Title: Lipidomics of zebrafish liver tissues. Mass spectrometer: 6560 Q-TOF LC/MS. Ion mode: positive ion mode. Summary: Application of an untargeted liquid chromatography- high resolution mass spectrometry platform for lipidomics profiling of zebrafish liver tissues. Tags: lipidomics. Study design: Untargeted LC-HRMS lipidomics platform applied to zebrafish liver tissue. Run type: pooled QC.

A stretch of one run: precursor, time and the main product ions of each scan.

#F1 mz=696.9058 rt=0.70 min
87.0421 -- 7; 89.0597 -- 100; 123.0407 -- 14; 155.0695 -- 9; 177.1120 -- 6; 185.9586 -- 4; 349.1821 -- 10; 393.2305 -- 4; 437.2338 -- 13; 481.2567 -- 8; 481.7471 -- 6; 527.1548 -- 6; 527.2822 -- 8; 613.8169 -- 7; 655.3508 -- 16

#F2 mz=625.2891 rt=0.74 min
278.9560 -- 3; 298.0251 -- 8; 379.0640 -- 3; 401.0561 -- 6; 445.0688 -- 19; 494.8120 -- 9; 527.1614 -- 11; 537.2337 -- 5; 543.1306 -- 17; 543.2888 -- 8; 625.2824 -- 100

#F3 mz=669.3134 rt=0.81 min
444.0453 -- 12; 477.9082 -- 5; 558.2549 -- 6; 579.1771 -- 8; 579.9338 -- 4; 591.1076 -- 4; 669.3124 -- 100

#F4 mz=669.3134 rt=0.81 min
152.9732 -- 7; 415.2472 -- 23; 527.1719 -- 11; 587.9431 -- 6; 610.3032 -- 8; 637.3791 -- 7; 669.3071 -- 100

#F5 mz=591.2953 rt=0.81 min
80.9468 -- 73; 89.0600 -- 63; 179.0831 -- 79; 284.9449 -- 51; 291.0314 -- 100; 508.9639 -- 83; 510.0564 -- 35

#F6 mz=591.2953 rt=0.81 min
332.1003 -- 7; 336.1998 -- 5; 361.1257 -- 11; 426.9302 -- 9; 451.0551 -- 3; 460.0513 -- 4; 473.2144 -- 9; 530.1194 -- 3; 530.9281 -- 4; 530.9466 -- 3; 591.2897 -- 100

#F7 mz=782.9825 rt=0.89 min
95.0477 -- 14; 104.1057 -- 100; 161.1162 -- 18; 327.1953 -- 5; 391.2309 -- 14; 520.3257 -- 6; 566.1322 -- 7; 701.5108 -- 10; 712.6520 -- 6; 713.5270 -- 8; 723.3530 -- 9; 724.5107 -- 13; 753.9866 -- 11; 763.0801 -- 6; 765.4536 -- 13; 773.9673 -- 27; 774.4661 -- 31; 774.9572 -- 17

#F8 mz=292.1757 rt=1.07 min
67.0535 -- 4; 85.0286 -- 100; 86.0313 -- 30; 103.0377 -- 10; 103.0722 -- 3; 114.9341 -- 3; 120.0777 -- 2; 146.1253 -- 6; 213.1235 -- 4; 229.1407 -- 2

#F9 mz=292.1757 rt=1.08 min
85.0278 -- 100; 86.0320 -- 57; 110.1037 -- 6; 127.1135 -- 3; 128.1146 -- 3; 146.1264 -- 3; 148.1161 -- 1; 180.1000 -- 6; 188.8987 -- 13; 216.9473 -- 6; 229.1450 -- 2; 230.1464 -- 20

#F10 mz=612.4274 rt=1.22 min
219.0926 -- 8; 291.1502 -- 8; 292.2313 -- 4; 321.6939 -- 9; 322.1939 -- 100; 322.6912 -- 30; 323.1887 -- 37; 467.3079 -- 29; 467.8035 -- 5; 468.3073 -- 7; 497.2631 -- 3; 499.2620 -- 5; 545.5565 -- 5

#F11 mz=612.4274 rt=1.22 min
147.1202 -- 11; 313.2149 -- 11; 322.1901 -- 40; 323.1911 -- 10; 329.1846 -- 8; 466.8022 -- 3; 467.3069 -- 100; 467.8071 -- 83; 468.2994 -- 16; 468.3393 -- 3; 494.8525 -- 5; 612.4196 -- 26

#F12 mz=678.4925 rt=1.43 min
80.9494 -- 68; 210.1468 -- 100; 618.8561 -- 13; 639.9485 -- 19

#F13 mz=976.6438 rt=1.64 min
340.2643 -- 26; 508.2998 -- 100; 812.8297 -- 5; 885.1559 -- 7; 901.3039 -- 8; 917.0714 -- 17

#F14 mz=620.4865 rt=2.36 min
249.2252 -- 7; 268.1579 -- 26; 456.8380 -- 17; 493.8413 -- 8; 521.3157 -- 4; 560.9429 -- 6; 585.3313 -- 9; 602.4736 -- 5; 620.4823 -- 100

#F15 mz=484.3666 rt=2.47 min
71.0876 -- 17; 101.0581 -- 31; 151.0714 -- 14; 152.1482 -- 16; 177.1105 -- 5; 227.0826 -- 100; 228.0836 -- 31; 248.9463 -- 20; 291.2262 -- 12; 293.1745 -- 6; 301.1747 -- 9; 327.2012 -- 21; 398.9225 -- 25; 424.7458 -- 18; 429.3219 -- 7; 430.3197 -- 33; 467.3253 -- 16

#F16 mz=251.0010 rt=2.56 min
133.1025 -- 25; 159.1178 -- 12; 163.1482 -- 22; 223.9742 -- 100; 233.1882 -- 5; 233.2256 -- 34

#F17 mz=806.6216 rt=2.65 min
99.0428 -- 6; 123.0418 -- 6; 133.0825 -- 20; 184.0734 -- 38; 216.1841 -- 4; 235.1950 -- 6; 273.1808 -- 7; 358.2788 -- 20; 359.2879 -- 35; 360.0675 -- 3; 367.2053 -- 4; 369.2237 -- 6; 376.2988 -- 10; 377.2975 -- 100; 511.2217 -- 9; 643.1479 -- 5; 747.1796 -- 9; 788.5864 -- 7

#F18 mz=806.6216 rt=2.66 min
116.0528 -- 8; 135.1125 -- 4; 223.1476 -- 7; 294.2357 -- 11; 322.2538 -- 8; 358.2778 -- 36; 359.2828 -- 11; 360.2902 -- 7; 360.8056 -- 8; 377.2982 -- 100; 395.3064 -- 6; 788.5985 -- 5

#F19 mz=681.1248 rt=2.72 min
93.0676 -- 13; 104.9907 -- 46; 177.1089 -- 9; 205.1066 -- 28; 266.1904 -- 8; 279.1578 -- 3; 377.2292 -- 7; 394.1980 -- 16; 437.1906 -- 13; 468.2792 -- 11; 483.2165 -- 13; 599.1130 -- 100; 600.1164 -- 5; 621.1509 -- 23; 635.3879 -- 7

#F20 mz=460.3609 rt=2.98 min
85.0284 -- 11; 145.0989 -- 15; 146.0930 -- 7; 149.1378 -- 3; 363.3126 -- 4; 379.2513 -- 5; 389.1259 -- 8; 460.3559 -- 100

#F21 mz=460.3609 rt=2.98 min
121.0502 -- 8; 134.0963 -- 5; 135.0783 -- 9; 148.1195 -- 4; 195.1228 -- 11; 209.1150 -- 4; 231.0977 -- 7; 363.3102 -- 20; 399.2279 -- 4; 420.1217 -- 3; 443.3565 -- 3; 460.3597 -- 100

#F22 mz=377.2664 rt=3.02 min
99.0457 -- 7; 105.0684 -- 8; 107.0845 -- 4; 109.0998 -- 5; 138.0577 -- 19; 189.1294 -- 4; 191.0011 -- 10; 205.1622 -- 5; 251.1777 -- 11; 297.2391 -- 100; 344.9850 -- 4; 345.2427 -- 17; 359.2510 -- 9; 359.2785 -- 10; 377.2647 -- 49

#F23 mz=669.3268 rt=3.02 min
87.0435 -- 6; 169.1379 -- 2; 282.1667 -- 5; 285.1253 -- 9; 293.2359 -- 15; 294.1941 -- 5; 308.2690 -- 9; 332.2063 -- 2; 343.1286 -- 15; 357.0622 -- 1; 357.1469 -- 100; 357.7626 -- 3; 358.1506 -- 10; 447.2798 -- 2; 563.4151 -- 4; 611.3087 -- 7

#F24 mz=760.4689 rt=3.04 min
87.0456 -- 11; 99.0456 -- 11; 133.0842 -- 27; 191.1038 -- 24; 232.1500 -- 9; 237.1266 -- 16; 265.1668 -- 4; 425.2143 -- 10; 483.2015 -- 8; 505.2810 -- 4; 539.0984 -- 10; 617.0646 -- 23; 639.3632 -- 5; 743.4307 -- 14; 743.4780 -- 8; 751.9437 -- 9; 760.4634 -- 100

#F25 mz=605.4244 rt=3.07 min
121.1009 -- 15; 133.0843 -- 8; 152.1080 -- 25; 180.0747 -- 3; 283.1705 -- 33; 295.9485 -- 7; 323.1867 -- 38; 384.2430 -- 15; 400.2454 -- 14; 468.1992 -- 9; 523.2584 -- 9; 526.8914 -- 26; 605.4254 -- 100

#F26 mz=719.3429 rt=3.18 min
251.1083 -- 18; 295.1549 -- 8; 371.1678 -- 12; 547.3383 -- 10; 660.1412 -- 6; 702.5091 -- 33; 719.3395 -- 100

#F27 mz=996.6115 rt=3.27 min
89.0599 -- 53; 134.0848 -- 25; 177.1105 -- 16; 179.1034 -- 80; 251.1437 -- 25; 267.1368 -- 37; 329.1802 -- 39; 521.2980 -- 20; 590.3234 -- 100; 591.3181 -- 18; 593.3454 -- 34; 643.3658 -- 15; 961.5822 -- 6; 964.4229 -- 20

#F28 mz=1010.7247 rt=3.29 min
69.0364 -- 28; 89.0596 -- 52; 104.1052 -- 34; 184.0704 -- 21; 353.2194 -- 5; 441.2692 -- 21; 511.2979 -- 37; 530.3151 -- 15; 531.2448 -- 17; 532.2513 -- 24; 590.3141 -- 28; 606.2948 -- 10; 933.5417 -- 25; 1010.7200 -- 100

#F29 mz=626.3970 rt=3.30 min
73.0627 -- 2; 86.0963 -- 3; 104.1069 -- 34; 123.0395 -- 3; 184.0725 -- 100; 220.0008 -- 4; 294.9518 -- 1; 388.2001 -- 2; 393.1533 -- 1; 405.3126 -- 3; 455.3727 -- 2; 545.3959 -- 2; 550.3323 -- 4; 568.3375 -- 30; 569.3380 -- 3

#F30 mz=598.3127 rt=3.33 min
104.1073 -- 13; 163.0761 -- 12; 184.0702 -- 13; 223.0896 -- 4; 275.1973 -- 6; 281.0480 -- 8; 353.2076 -- 10; 435.1851 -- 16; 479.0444 -- 3; 502.9197 -- 4; 516.1844 -- 13; 516.3061 -- 100; 517.3129 -- 6; 517.3756 -- 4; 563.2944 -- 13; 566.0667 -- 5; 598.3049 -- 3

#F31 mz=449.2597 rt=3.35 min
71.0880 -- 9; 90.0609 -- 19; 120.9650 -- 15; 133.0871 -- 13; 163.1109 -- 14; 170.0979 -- 4; 209.1135 -- 5; 239.1049 -- 3; 329.1550 -- 15; 341.0180 -- 26; 362.1352 -- 11; 369.2980 -- 100; 370.2987 -- 13; 398.2454 -- 9; 415.0335 -- 7

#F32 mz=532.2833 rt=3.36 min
86.0950 -- 6; 89.0583 -- 8; 104.1065 -- 80; 113.0577 -- 10; 133.0858 -- 38; 182.1257 -- 8; 186.1230 -- 9; 285.2759 -- 14; 309.2705 -- 6; 343.2467 -- 9; 413.2545 -- 12; 435.3676 -- 100; 436.3720 -- 6; 444.2207 -- 9; 452.3958 -- 22; 473.2658 -- 57; 514.3350 -- 7; 532.2810 -- 34

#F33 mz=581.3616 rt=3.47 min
110.0204 -- 8; 111.0797 -- 7; 138.0511 -- 8; 147.0654 -- 13; 155.0074 -- 18; 185.0677 -- 9; 209.1140 -- 5; 236.0300 -- 16; 342.2092 -- 8; 346.3338 -- 37; 357.2358 -- 13; 435.2721 -- 13; 448.2815 -- 6; 466.2908 -- 100; 499.2916 -- 6; 539.3148 -- 8; 563.3419 -- 7; 581.3559 -- 27

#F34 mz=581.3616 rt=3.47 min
138.0915 -- 2; 159.1199 -- 3; 186.9958 -- 3; 225.1116 -- 1; 282.0575 -- 3; 305.1299 -- 7; 305.1769 -- 1; 341.3020 -- 2; 355.2222 -- 4; 466.2922 -- 15; 467.2959 -- 4; 496.1272 -- 4; 523.2524 -- 5; 527.8960 -- 2; 563.3501 -- 2; 581.3549 -- 100

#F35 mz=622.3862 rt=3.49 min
86.0966 -- 16; 99.0416 -- 17; 180.0832 -- 13; 184.0725 -- 66; 191.1006 -- 18; 243.1189 -- 26; 301.2539 -- 14; 407.2748 -- 11; 408.2821 -- 18; 417.3554 -- 18; 425.2896 -- 48; 520.3385 -- 20; 526.8899 -- 13; 527.8974 -- 18; 548.4253 -- 13; 551.3863 -- 21; 605.4005 -- 13; 622.3822 -- 100

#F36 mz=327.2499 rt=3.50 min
98.1035 -- 44; 131.0703 -- 66; 226.1715 -- 36; 267.2037 -- 100

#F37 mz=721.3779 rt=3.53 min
91.0530 -- 18; 184.0721 -- 72; 283.0207 -- 16; 461.3197 -- 15; 473.3345 -- 22; 480.7537 -- 10; 501.9510 -- 19; 585.4920 -- 12; 587.2891 -- 16; 588.3051 -- 18; 659.3721 -- 11; 661.2141 -- 27; 663.4655 -- 9; 664.3358 -- 10; 671.3295 -- 39; 672.3821 -- 11; 705.1894 -- 24; 721.3685 -- 100

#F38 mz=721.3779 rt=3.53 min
91.0532 -- 10; 136.1225 -- 54; 184.0743 -- 24; 205.1222 -- 41; 327.1694 -- 8; 328.2014 -- 22; 399.2360 -- 8; 415.0412 -- 15; 522.2488 -- 9; 534.2900 -- 27; 568.3290 -- 50; 592.4038 -- 19; 636.0704 -- 13; 654.1326 -- 11; 663.3946 -- 6; 687.4147 -- 16; 702.2031 -- 9; 721.3672 -- 100

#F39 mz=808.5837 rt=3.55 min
87.0420 -- 16; 103.0747 -- 27; 175.1122 -- 12; 385.3015 -- 6; 523.0589 -- 8; 526.0779 -- 12; 545.2678 -- 7; 584.3079 -- 16; 623.4932 -- 8; 627.2747 -- 4; 629.3297 -- 6; 675.5285 -- 4; 808.5770 -- 100

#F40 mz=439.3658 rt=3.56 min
73.0636 -- 18; 79.0532 -- 33; 80.9466 -- 32; 89.0608 -- 82; 107.0837 -- 7; 107.9659 -- 9; 111.1137 -- 4; 133.0849 -- 34; 211.0912 -- 9; 221.0797 -- 5; 239.1487 -- 100; 240.1488 -- 46; 283.1775 -- 22; 357.2361 -- 11; 358.2369 -- 32; 367.1698 -- 20; 422.3554 -- 50; 423.3305 -- 17

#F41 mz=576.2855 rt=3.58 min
87.0416 -- 14; 104.1072 -- 82; 111.0426 -- 25; 209.1163 -- 25; 248.1680 -- 15; 263.1226 -- 8; 452.3063 -- 10; 459.2485 -- 38; 459.3330 -- 10; 460.2452 -- 5; 462.3264 -- 25; 503.2827 -- 11; 517.4235 -- 12; 518.3223 -- 100; 519.3216 -- 13

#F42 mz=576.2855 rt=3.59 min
119.0861 -- 8; 131.0723 -- 4; 208.1007 -- 7; 298.3412 -- 4; 331.1325 -- 4; 412.1252 -- 6; 435.2993 -- 9; 459.2526 -- 26; 518.3234 -- 100; 519.3361 -- 26; 559.3406 -- 9; 576.2789 -- 54

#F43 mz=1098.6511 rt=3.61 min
518.3224 -- 100; 603.3508 -- 36; 991.6644 -- 12; 1013.6599 -- 15; 1098.6498 -- 94

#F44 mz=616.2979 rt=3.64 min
85.0987 -- 13; 104.1081 -- 24; 378.0698 -- 10; 415.2224 -- 11; 415.2556 -- 17; 417.2564 -- 12; 513.1871 -- 27; 514.1938 -- 6; 518.3206 -- 31; 534.2948 -- 48; 534.3532 -- 8; 535.2956 -- 10; 557.1699 -- 12; 557.2863 -- 6; 558.2821 -- 16; 560.2889 -- 10; 599.4362 -- 15; 616.2927 -- 100

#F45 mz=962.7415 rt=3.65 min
179.0681 -- 8; 185.0739 -- 7; 348.3441 -- 4; 415.2230 -- 18; 433.2325 -- 10; 459.2477 -- 19; 467.2900 -- 3; 476.2747 -- 71; 476.5132 -- 6; 477.2826 -- 11; 509.3329 -- 100; 510.3468 -- 36; 518.3215 -- 11; 945.7180 -- 11; 962.7347 -- 9

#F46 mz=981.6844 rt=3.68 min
104.1046 -- 5; 478.3304 -- 2; 496.3391 -- 100; 497.2141 -- 3; 528.3923 -- 19; 529.3976 -- 21; 544.3385 -- 2; 827.5576 -- 4; 935.5809 -- 1; 979.0074 -- 4

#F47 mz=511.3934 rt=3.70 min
87.0435 -- 23; 164.0071 -- 9; 165.1602 -- 20; 200.0912 -- 15; 283.1684 -- 22; 450.2818 -- 27; 464.2283 -- 13; 468.2964 -- 100

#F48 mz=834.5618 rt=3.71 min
91.0541 -- 10; 135.1149 -- 27; 184.0683 -- 21; 277.1639 -- 23; 285.2223 -- 4; 347.1324 -- 6; 381.3121 -- 8; 536.3795 -- 4; 617.4826 -- 9; 683.5366 -- 62; 684.5443 -- 4; 701.5487 -- 100; 702.0741 -- 2; 720.5502 -- 4

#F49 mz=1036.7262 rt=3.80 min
496.3481 -- 6; 525.2906 -- 10; 544.3256 -- 5; 550.3726 -- 19; 551.3819 -- 100; 1016.6574 -- 10

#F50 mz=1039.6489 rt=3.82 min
488.3503 -- 8; 513.2260 -- 8; 518.3212 -- 14; 525.3041 -- 8; 531.3155 -- 41; 532.3376 -- 49; 544.3395 -- 13; 552.3811 -- 24; 560.3143 -- 9; 885.5223 -- 8; 1039.6423 -- 100

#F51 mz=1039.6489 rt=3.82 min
282.2745 -- 7; 509.3370 -- 8; 530.3100 -- 6; 531.3209 -- 9; 532.3304 -- 8; 550.3731 -- 6; 1039.6450 -- 100

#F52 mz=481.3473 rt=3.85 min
62.0602 -- 4; 85.1000 -- 4; 86.0941 -- 3; 104.1064 -- 100; 105.1067 -- 2; 125.0009 -- 3; 142.0257 -- 3; 177.0876 -- 5; 184.0731 -- 10; 198.0452 -- 5; 247.2421 -- 2; 339.2948 -- 3; 340.2931 -- 45; 341.2982 -- 8; 420.2631 -- 6; 463.3020 -- 10; 464.3053 -- 3; 481.3483 -- 44

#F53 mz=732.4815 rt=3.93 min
109.0985 -- 14; 184.0704 -- 11; 189.0904 -- 22; 214.1199 -- 24; 313.1964 -- 14; 343.2508 -- 12; 347.1969 -- 21; 376.3211 -- 9; 547.3403 -- 20; 673.4337 -- 7; 700.4604 -- 43; 732.4744 -- 100

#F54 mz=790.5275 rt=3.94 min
184.0717 -- 30; 201.1581 -- 7; 231.0966 -- 8; 345.1489 -- 10; 359.1679 -- 4; 591.3522 -- 11; 597.0342 -- 16; 605.5466 -- 17; 625.0687 -- 4; 699.0309 -- 6; 708.4102 -- 18; 730.4284 -- 6; 790.5272 -- 100

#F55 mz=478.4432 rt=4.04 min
90.0896 -- 14; 135.0820 -- 8; 175.1130 -- 5; 209.1145 -- 15; 212.0914 -- 6; 251.1647 -- 18; 253.2718 -- 9; 271.1149 -- 4; 273.1700 -- 11; 315.2645 -- 4; 478.4370 -- 100

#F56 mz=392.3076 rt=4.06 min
72.0891 -- 24; 83.0882 -- 9; 228.9831 -- 9; 229.0107 -- 4; 251.1817 -- 12; 392.3129 -- 100

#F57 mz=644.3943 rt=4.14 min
73.0450 -- 7; 257.2459 -- 16; 281.0482 -- 22; 294.9491 -- 4; 373.2137 -- 5; 408.2788 -- 4; 415.2422 -- 7; 461.3229 -- 18; 503.3771 -- 16; 526.2845 -- 11; 546.3541 -- 12; 585.3195 -- 8; 591.0312 -- 19; 644.3895 -- 100

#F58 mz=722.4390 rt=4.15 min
123.0817 -- 6; 373.2099 -- 100; 539.3705 -- 5; 581.4092 -- 4; 606.3058 -- 4; 655.1111 -- 11; 663.3594 -- 14; 707.7615 -- 7; 722.4320 -- 50

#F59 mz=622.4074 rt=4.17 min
104.1087 -- 23; 142.1726 -- 18; 184.0716 -- 100; 197.0771 -- 11; 282.2267 -- 6; 307.1706 -- 13; 338.1341 -- 22; 373.2057 -- 15; 463.3461 -- 5; 487.2760 -- 11; 506.2920 -- 24; 517.2248 -- 11; 526.2885 -- 22; 561.4218 -- 14; 586.3085 -- 6

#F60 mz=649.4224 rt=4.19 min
184.0732 -- 8; 203.0655 -- 5; 373.2135 -- 75; 374.2127 -- 14; 384.1368 -- 22; 389.1805 -- 5; 529.8893 -- 8; 649.4194 -- 100

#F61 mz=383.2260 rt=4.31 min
71.0850 -- 37; 72.0891 -- 100; 80.9456 -- 27; 95.0844 -- 73; 119.0518 -- 49; 157.0976 -- 57; 209.0789 -- 27; 301.1991 -- 17

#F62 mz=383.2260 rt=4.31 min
80.9457 -- 21; 144.1365 -- 42; 325.2100 -- 25; 341.2250 -- 25; 383.2216 -- 100

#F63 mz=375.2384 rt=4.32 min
95.0858 -- 100; 97.1009 -- 86; 110.1042 -- 56; 137.0146 -- 48; 195.1015 -- 85

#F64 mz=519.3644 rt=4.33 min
109.0662 -- 4; 132.9842 -- 18; 136.9401 -- 19; 211.0900 -- 14; 217.0808 -- 12; 281.0431 -- 3; 283.1186 -- 3; 299.1440 -- 9; 309.2792 -- 40; 423.8642 -- 12; 459.2480 -- 14; 460.2451 -- 14; 519.3675 -- 100

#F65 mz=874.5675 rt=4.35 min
73.0658 -- 7; 81.0680 -- 15; 89.0591 -- 10; 184.0724 -- 100; 185.0769 -- 27; 187.0915 -- 9; 311.2913 -- 36; 377.1796 -- 9; 489.2126 -- 15; 526.2823 -- 4; 572.3544 -- 7; 601.5175 -- 8; 735.4058 -- 6; 815.4464 -- 22; 816.4913 -- 10; 856.5327 -- 9; 874.5763 -- 41

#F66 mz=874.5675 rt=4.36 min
184.0722 -- 92; 185.0747 -- 100; 351.2515 -- 29; 572.3641 -- 15; 786.4713 -- 41; 816.4211 -- 21; 819.4277 -- 33

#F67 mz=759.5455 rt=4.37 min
184.0720 -- 56; 222.1800 -- 22; 375.2277 -- 100; 469.2295 -- 6; 505.3806 -- 17; 554.2952 -- 11; 677.4617 -- 14; 759.5432 -- 42

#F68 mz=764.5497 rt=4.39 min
73.0654 -- 16; 133.0846 -- 31; 269.1342 -- 16; 282.0478 -- 21; 325.2102 -- 4; 379.1993 -- 5; 408.2134 -- 10; 418.2047 -- 16; 688.4813 -- 7; 732.4711 -- 18; 746.4789 -- 10; 746.5997 -- 5; 764.5411 -- 100

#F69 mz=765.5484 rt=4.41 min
125.0602 -- 7; 207.1146 -- 23; 444.2282 -- 21; 464.3732 -- 14; 650.5159 -- 18; 659.3191 -- 18; 680.1636 -- 28; 712.6409 -- 5; 765.5431 -- 100

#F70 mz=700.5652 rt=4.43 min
85.1030 -- 57; 121.0663 -- 100; 158.0894 -- 73; 177.1107 -- 24; 309.1931 -- 39; 315.1911 -- 27; 315.3470 -- 34; 413.3225 -- 12; 641.3793 -- 36; 661.7182 -- 84; 664.5601 -- 13

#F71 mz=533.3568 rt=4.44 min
89.0594 -- 34; 105.0285 -- 26; 105.0437 -- 5; 123.0416 -- 15; 177.0452 -- 23; 197.0776 -- 29; 235.1312 -- 26; 271.1138 -- 47; 286.1296 -- 13; 326.9626 -- 15; 357.1488 -- 28; 359.9049 -- 25; 385.1826 -- 26; 443.3044 -- 16; 474.2982 -- 16; 475.2962 -- 16; 533.3647 -- 100

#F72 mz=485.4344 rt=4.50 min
60.0537 -- 9; 74.0684 -- 8; 85.1040 -- 11; 89.0615 -- 8; 100.1113 -- 100; 221.0799 -- 15; 227.0840 -- 44; 327.1995 -- 9; 328.1983 -- 7; 411.2373 -- 5; 433.3705 -- 3; 468.3574 -- 28; 469.3604 -- 7

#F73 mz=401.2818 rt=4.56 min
80.9465 -- 5; 83.0105 -- 16; 123.0436 -- 16; 131.0831 -- 9; 179.0691 -- 12; 179.1102 -- 5; 181.0840 -- 8; 199.1319 -- 15; 237.1055 -- 19; 258.8775 -- 7; 307.2215 -- 9; 327.1555 -- 2; 353.1818 -- 11; 401.2871 -- 100

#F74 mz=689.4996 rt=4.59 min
224.0622 -- 68; 257.2448 -- 16; 322.2400 -- 56; 355.0672 -- 60; 372.0988 -- 30; 373.1003 -- 24; 401.9878 -- 16; 415.0310 -- 21; 491.0472 -- 16; 505.0826 -- 25; 526.2377 -- 23; 551.2370 -- 45; 583.0840 -- 27; 608.7382 -- 17; 608.7861 -- 19; 644.4288 -- 37; 654.1199 -- 39; 689.5038 -- 100
